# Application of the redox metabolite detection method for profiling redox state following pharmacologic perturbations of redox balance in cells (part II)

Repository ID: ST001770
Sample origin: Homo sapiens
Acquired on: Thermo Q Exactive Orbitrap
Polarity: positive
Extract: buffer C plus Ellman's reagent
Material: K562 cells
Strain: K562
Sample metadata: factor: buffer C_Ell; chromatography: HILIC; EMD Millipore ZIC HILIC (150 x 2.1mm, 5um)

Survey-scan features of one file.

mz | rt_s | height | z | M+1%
215.139 | 185 | 1.4e5 | - | -
769.590 | 185 | 1.3e5 | - | -
292.165 | 185 | 1.3e5 | - | -
203.139 | 185 | 1.2e5 | - | -
764.595 | 185 | 1.1e5 | - | -
86.060 | 185 | 1.0e5 | - | -
357.087 | 185 | 1.0e5 | - | -
702.539 | 185 | 9.9e4 | - | -
298.185 | 185 | 8.5e4 | - | -
775.637 | 185 | 8.2e4 | - | -
206.084 | 185 | 7.4e4 | - | -
252.108 | 187 | 4.5e5 | - | -
170.092 | 187 | 4.3e5 | - | -
179.103 | 187 | 2.2e5 | - | -
246.153 | 187 | 1.8e5 | - | -
832.583 | 187 | 1.8e5 | - | -
247.107 | 187 | 1.7e5 | - | -
187.096 | 187 | 1.6e5 | - | -
705.523 | 187 | 1.0e5 | - | -
195.101 | 187 | 8.0e4 | - | -
324.216 | 187 | 5.7e4 | - | -
146.980 | 189 | 7.1e5 | - | -
399.026 | 189 | 4.2e5 | 1 | 19
103.955 | 189 | 1.8e5 | - | -
753.081 | 189 | 1.3e5 | - | -
253.127 | 189 | 1.3e5 | - | -
367.095 | 189 | 1.2e5 | - | -
270.154 | 189 | 7.8e4 | - | -
702.563 | 189 | 6.8e4 | - | -
211.200 | 189 | 6.6e4 | - | -
400.120 | 191 | 3.5e5 | 1 | 22
377.044 | 191 | 3.3e5 | - | -
250.093 | 191 | 2.3e5 | - | -
393.018 | 191 | 1.5e5 | - | -
412.153 | 191 | 1.4e5 | - | -
141.066 | 191 | 1.3e5 | - | -
154.086 | 191 | 9.3e4 | - | -
120.055 | 191 | 8.1e4 | - | -
233.914 | 191 | 6.6e4 | - | -
207.159 | 191 | 5.7e4 | - | -
290.123 | 193 | 5.5e5 | - | -
355.044 | 193 | 2.7e5 | - | -
272.112 | 193 | 2.3e5 | - | -
126.066 | 193 | 1.6e5 | - | -
836.959 | 193 | 9.6e4 | - | -
161.092 | 193 | 9.0e4 | - | -
113.071 | 195 | 1.9e5 | - | -
506.984 | 195 | 1.8e5 | - | -
266.138 | 195 | 8.4e4 | - | -
837.616 | 195 | 5.9e4 | - | -
482.905 | 197 | 4.4e5 | 1 | 20
504.887 | 197 | 1.5e5 | - | -
197.104 | 197 | 1.3e5 | - | -
460.269 | 197 | 1.0e5 | - | -
505.981 | 200 | 1.0e6 | - | -
234.133 | 200 | 4.2e5 | - | -
244.154 | 200 | 3.1e5 | - | -
507.976 | 200 | 2.0e5 | - | -
464.373 | 200 | 2.0e5 | - | -
147.076 | 200 | 1.9e5 | - | -
136.021 | 200 | 1.2e5 | - | -
171.185 | 200 | 1.1e5 | - | -
330.008 | 200 | 9.8e4 | - | -
281.294 | 200 | 9.1e4 | - | -
437.345 | 200 | 8.3e4 | - | -
74.094 | 200 | 8.0e4 | - | -
176.037 | 200 | 6.7e4 | - | -
209.153 | 200 | 5.5e4 | - | -
429.278 | 200 | 5.4e4 | - | -
339.263 | 202 | 8.7e5 | - | -
269.138 | 202 | 5.4e5 | 1 | 15
277.198 | 202 | 3.6e5 | - | -
173.103 | 202 | 2.9e5 | - | -
194.084 | 202 | 2.3e5 | - | -
314.195 | 202 | 2.3e5 | - | -
187.126 | 202 | 1.9e5 | - | -
163.133 | 202 | 1.8e5 | - | -
204.123 | 202 | 1.7e5 | - | -
358.232 | 202 | 1.6e5 | - | -
244.190 | 202 | 1.5e5 | - | -
161.096 | 202 | 1.4e5 | - | -
264.202 | 202 | 1.2e5 | - | -
177.113 | 202 | 1.1e5 | - | -
159.117 | 202 | 1.0e5 | - | -
205.086 | 202 | 8.6e4 | - | -
219.195 | 202 | 7.7e4 | - | -
179.107 | 202 | 7.5e4 | - | -
368.424 | 202 | 7.0e4 | - | -
358.294 | 202 | 6.7e4 | - | -
89.060 | 202 | 6.0e4 | - | -
76.356 | 202 | 5.3e4 | - | -
284.196 | 204 | 9.8e5 | 1 | 18
472.915 | 204 | 3.6e5 | - | -
414.168 | 204 | 3.3e5 | 1 | 24
158.154 | 204 | 2.8e5 | - | -
127.039 | 204 | 1.9e5 | - | -
339.344 | 204 | 1.8e5 | - | -
252.053 | 204 | 1.8e5 | - | -
154.044 | 204 | 1.6e5 | - | -
172.097 | 204 | 1.5e5 | - | -
145.170 | 204 | 1.2e5 | - | -
804.988 | 204 | 1.2e5 | - | -
472.275 | 204 | 1.1e5 | - | -
399.249 | 204 | 9.7e4 | - | -
476.393 | 204 | 9.7e4 | - | -
351.100 | 204 | 9.1e4 | - | -
116.070 | 204 | 8.6e4 | - | -
143.154 | 204 | 8.3e4 | - | -
211.180 | 204 | 8.2e4 | - | -
212.143 | 204 | 7.8e4 | - | -
91.054 | 204 | 7.8e4 | - | -
725.169 | 204 | 7.7e4 | - | -
449.366 | 204 | 7.0e4 | - | -
202.180 | 206 | 6.5e5 | - | -
709.195 | 206 | 5.1e5 | 1 | 38
431.383 | 206 | 2.9e5 | 1 | 32
391.072 | 206 | 2.8e5 | - | -
340.267 | 206 | 2.1e5 | - | -
167.081 | 206 | 2.1e5 | - | -
279.133 | 206 | 1.6e5 | - | -
74.098 | 206 | 1.5e5 | - | -
153.066 | 206 | 1.4e5 | - | -
183.078 | 206 | 1.4e5 | - | -
208.169 | 206 | 1.3e5 | - | -
158.117 | 206 | 1.3e5 | - | -
513.356 | 206 | 1.3e5 | - | -
199.169 | 206 | 1.1e5 | - | -
273.184 | 206 | 1.0e5 | - | -
311.122 | 206 | 1.0e5 | - | -
234.185 | 206 | 8.1e4 | - | -
702.539 | 206 | 7.4e4 | - | -
394.352 | 206 | 6.9e4 | - | -
488.888 | 206 | 5.4e4 | - | -
152.047 | 208 | 4.7e5 | - | -
229.154 | 208 | 3.8e5 | - | -
426.205 | 208 | 3.2e5 | - | -
399.126 | 208 | 2.1e5 | - | -
286.103 | 208 | 1.9e5 | - | -
645.064 | 208 | 1.7e5 | - | -
560.469 | 208 | 1.7e5 | - | -
250.999 | 208 | 1.5e5 | - | -
480.948 | 208 | 1.5e5 | - | -
383.399 | 208 | 1.4e5 | - | -
461.253 | 208 | 1.4e5 | - | -
312.227 | 208 | 1.2e5 | - | -
257.153 | 208 | 1.1e5 | - | -
183.149 | 208 | 8.3e4 | - | -
218.138 | 208 | 7.7e4 | - | -
748.577 | 208 | 6.9e4 | - | -
331.002 | 210 | 3.1e5 | - | -
245.149 | 210 | 2.2e5 | - | -
154.061 | 210 | 1.9e5 | - | -
344.181 | 210 | 1.1e5 | - | -
147.091 | 210 | 1.0e5 | - | -
444.331 | 210 | 8.6e4 | - | -
398.174 | 210 | 8.5e4 | - | -
139.050 | 212 | 3.3e5 | - | -
803.041 | 212 | 2.8e5 | 1 | 47
142.086 | 212 | 2.2e5 | - | -
376.101 | 212 | 2.2e5 | - | -
910.847 | 212 | 2.0e5 | - | -
328.011 | 212 | 1.2e5 | - | -
144.138 | 212 | 1.0e5 | - | -
120.044 | 212 | 9.3e4 | - | -
161.046 | 212 | 9.0e4 | - | -
98.984 | 212 | 6.1e4 | - | -
170.088 | 215 | 6.4e5 | - | -
127.086 | 215 | 4.9e5 | - | -
138.102 | 215 | 4.2e5 | - | -
121.039 | 215 | 3.9e5 | - | -
171.078 | 215 | 3.9e5 | - | -
689.214 | 215 | 3.7e5 | - | -
902.855 | 215 | 2.2e5 | - | -
331.108 | 215 | 2.2e5 | - | -
146.027 | 215 | 2.1e5 | - | -
240.101 | 215 | 1.7e5 | - | -
916.830 | 215 | 1.6e5 | - | -
372.065 | 215 | 1.5e5 | - | -
408.194 | 215 | 1.4e5 | - | -
233.150 | 215 | 1.2e5 | - | -
195.076 | 215 | 1.1e5 | - | -
474.378 | 215 | 1.0e5 | - | -
477.151 | 215 | 1.0e5 | - | -
76.356 | 215 | 9.4e4 | - | -
209.102 | 215 | 8.7e4 | - | -
399.346 | 215 | 7.1e4 | - | -
134.060 | 217 | 1.0e6 | 1 | 14
900.858 | 217 | 9.0e5 | - | -
113.071 | 217 | 4.8e5 | - | -
523.955 | 217 | 2.2e5 | - | -
445.729 | 217 | 1.9e5 | - | -
533.017 | 217 | 1.6e5 | - | -
219.174 | 217 | 1.4e5 | - | -
330.190 | 217 | 1.3e5 | - | -
389.239 | 217 | 1.3e5 | - | -
534.010 | 217 | 1.3e5 | - | -
114.037 | 217 | 8.2e4 | - | -
75.100 | 219 | 7.1e5 | - | -
283.103 | 219 | 6.6e5 | - | -
881.875 | 219 | 5.6e5 | 1 | 58
